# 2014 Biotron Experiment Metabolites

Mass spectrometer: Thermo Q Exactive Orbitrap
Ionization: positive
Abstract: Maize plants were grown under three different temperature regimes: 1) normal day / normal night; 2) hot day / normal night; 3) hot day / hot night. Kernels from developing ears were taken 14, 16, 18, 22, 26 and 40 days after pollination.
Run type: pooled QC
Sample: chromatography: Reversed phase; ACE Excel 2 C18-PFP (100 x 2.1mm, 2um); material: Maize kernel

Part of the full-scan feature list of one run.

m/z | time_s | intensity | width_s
112.520 | 544 | 8.3e4 | 1
99.014 | 545 | 1.3e5 | 10
102.008 | 545 | 2.4e5 | 1
95.045 | 545 | 2.2e5 | 2
184.133 | 545 | 2.1e5 | 4
206.115 | 545 | 3.7e5 | 4
331.209 | 545 | 1.3e5 | 7
89.507 | 546 | 9.0e5 | 3
102.061 | 546 | 2.2e5 | 3
111.541 | 547 | 9.1e5 | 247
185.024 | 547 | 4.3e5 | 292
113.036 | 547 | 1.9e5 | 201
70.013 | 547 | 2.9e5 | 10
321.131 | 548 | 2.6e5 | 4
129.128 | 548 | 2.3e5 | 8
102.013 | 548 | 1.2e5 | 16
155.505 | 548 | 1.0e5 | 24
210.078 | 548 | 8.8e4 | 4
299.149 | 548 | 8.2e4 | 5
89.507 | 548 | 9.4e5 | 2
112.520 | 549 | 8.1e4 | 6
102.008 | 549 | 2.2e5 | 3
102.062 | 549 | 2.4e5 | 7
229.141 | 550 | 8.0e4 | 4
89.507 | 550 | 9.9e5 | 2
102.061 | 551 | 2.1e5 | 2
91.028 | 552 | 4.2e5 | 3
70.013 | 552 | 2.9e5 | 2
90.507 | 552 | 1.2e5 | 2
123.551 | 552 | 8.6e4 | 22
145.122 | 553 | 9.8e4 | 10
83.518 | 553 | 1.4e5 | 7
70.013 | 554 | 2.3e5 | 2
227.591 | 554 | 1.0e5 | 3
73.532 | 554 | 1.1e5 | 7
94.546 | 555 | 2.5e5 | 99
91.028 | 555 | 4.6e5 | 4
89.507 | 556 | 9.0e5 | 1
126.006 | 556 | 7.6e4 | 110
165.042 | 556 | 1.8e5 | 212
225.076 | 557 | 3.9e5 | 4
263.126 | 557 | 8.2e4 | 4
269.136 | 557 | 2.0e5 | 15
207.065 | 557 | 1.5e5 | 4
177.128 | 558 | 8.6e4 | 5
112.520 | 558 | 7.9e4 | 9
91.028 | 558 | 3.9e5 | 2
79.019 | 558 | 8.4e4 | 18
82.020 | 558 | 7.6e4 | 4
110.522 | 559 | 1.0e6 | 96
102.024 | 559 | 2.1e5 | 7
90.507 | 559 | 1.4e5 | 1
89.507 | 559 | 9.2e5 | 3
70.013 | 559 | 2.7e5 | 3
127.112 | 559 | 9.9e4 | 7
91.028 | 560 | 4.2e5 | 4
99.014 | 560 | 1.5e5 | 7
155.060 | 560 | 5.3e5 | 4
199.131 | 560 | 1.6e5 | 4
175.573 | 561 | 2.7e5 | 4
186.149 | 561 | 2.0e5 | 14
106.029 | 561 | 1.4e5 | 178
83.518 | 561 | 1.1e5 | 4
99.014 | 562 | 1.2e5 | 7
73.532 | 563 | 1.1e5 | 4
91.028 | 564 | 4.3e5 | 5
109.522 | 564 | 5.1e5 | 248
208.131 | 565 | 3.1e5 | 14
104.533 | 565 | 1.4e5 | 58
279.157 | 565 | 7.8e4 | 25
82.020 | 565 | 7.5e4 | 9
171.006 | 566 | 1.4e5 | 299
70.013 | 567 | 2.5e5 | 7
102.046 | 568 | 1.6e5 | 1
89.507 | 568 | 9.5e5 | 3
183.078 | 568 | 3.5e5 | 4
296.971 | 568 | 1.0e5 | 193
91.028 | 568 | 4.5e5 | 5
83.518 | 569 | 1.2e5 | 8
208.155 | 569 | 7.7e4 | 7
191.128 | 570 | 3.2e5 | 8
102.023 | 570 | 2.3e5 | 3
101.061 | 570 | 1.5e5 | 11
213.110 | 570 | 8.9e5 | 9
89.507 | 570 | 8.6e5 | 2
171.149 | 570 | 5.5e5 | 10
91.028 | 570 | 4.0e5 | 5
154.013 | 570 | 1.7e5 | 170
250.142 | 570 | 1.4e5 | 4
83.518 | 570 | 1.0e5 | 2
95.045 | 571 | 3.0e5 | 39
102.056 | 571 | 1.2e5 | 7
91.025 | 571 | 9.1e4 | 5
102.045 | 571 | 2.2e5 | 2
251.162 | 571 | 1.0e6 | 4
211.169 | 572 | 2.6e5 | 4
102.007 | 572 | 2.3e5 | 3
83.518 | 572 | 1.2e5 | 2
102.075 | 572 | 8.9e4 | 3
89.507 | 573 | 9.1e5 | 6
